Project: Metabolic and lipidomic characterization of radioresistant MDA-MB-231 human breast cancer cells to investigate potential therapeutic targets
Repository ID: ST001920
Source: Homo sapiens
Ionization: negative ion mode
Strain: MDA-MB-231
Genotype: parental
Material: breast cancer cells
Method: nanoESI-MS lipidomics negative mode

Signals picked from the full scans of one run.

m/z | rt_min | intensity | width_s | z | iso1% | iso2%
810.8 | 0.53 | 3.3e3 | 3 | - | - | -
804.6 | 0.53 | 2.9e3 | 6 | - | - | -
750.5 | 0.53 | 2.6e3 | 2 | - | - | -
633.2 | 0.53 | 2.5e3 | 1 | - | - | -
1061.3 | 0.53 | 2.3e3 | 4 | - | - | -
611.7 | 0.53 | 4.7e3 | 6 | - | - | -
818.6 | 0.53 | 4.7e3 | 1 | - | - | -
606.4 | 0.53 | 3.3e3 | 5 | - | - | -
618.1 | 0.53 | 3.3e3 | 15 | - | - | -
557.6 | 0.53 | 3.2e3 | 5 | - | - | -
597.4 | 0.53 | 2.5e3 | 1 | - | - | -
758.3 | 0.53 | 4.7e3 | 4 | - | - | -
758.2 | 0.53 | 4.6e3 | 13 | - | - | -
615.8 | 0.53 | 4.5e3 | 3 | - | - | -
551.2 | 0.53 | 3.6e3 | 3 | - | - | -
540.2 | 0.53 | 3.5e3 | 5 | - | - | -
1038.6 | 0.53 | 3.3e3 | 1 | 1 | 97 | -
552.4 | 0.53 | 3.0e3 | 5 | - | - | -
630.6 | 0.53 | 3.0e3 | 2 | - | - | -
792.8 | 0.53 | 2.9e3 | 1 | - | - | -
794.4 | 0.53 | 2.6e3 | 7 | - | - | -
718.6 | 0.53 | 5.2e3 | 3 | - | - | -
836.7 | 0.53 | 4.0e3 | 3 | - | - | -
757.4 | 0.53 | 3.1e3 | 3 | - | - | -
1042.1 | 0.53 | 2.7e3 | 7 | - | - | -
864.7 | 0.54 | 3.7e3 | 4 | - | - | -
806.5 | 0.54 | 3.3e3 | 4 | - | - | -
597.1 | 0.54 | 2.9e3 | 4 | - | - | -
631.4 | 0.54 | 2.4e3 | 3 | - | - | -
508.9 | 0.54 | 5.5e3 | 9 | - | - | -
612.9 | 0.54 | 4.5e3 | 8 | - | - | -
784.7 | 0.54 | 4.3e3 | 9 | - | - | -
761.8 | 0.54 | 3.2e3 | 1 | - | - | -
1060.6 | 0.54 | 3.0e3 | 6 | - | - | -
791.4 | 0.54 | 2.7e3 | 15 | - | - | -
579.2 | 0.54 | 2.5e3 | 9 | - | - | -
534.2 | 0.54 | 4.9e3 | 7 | - | - | -
792.5 | 0.54 | 3.6e3 | 4 | - | - | -
593.2 | 0.54 | 3.5e3 | 4 | - | - | -
758.6 | 0.54 | 3.4e3 | 4 | - | - | -
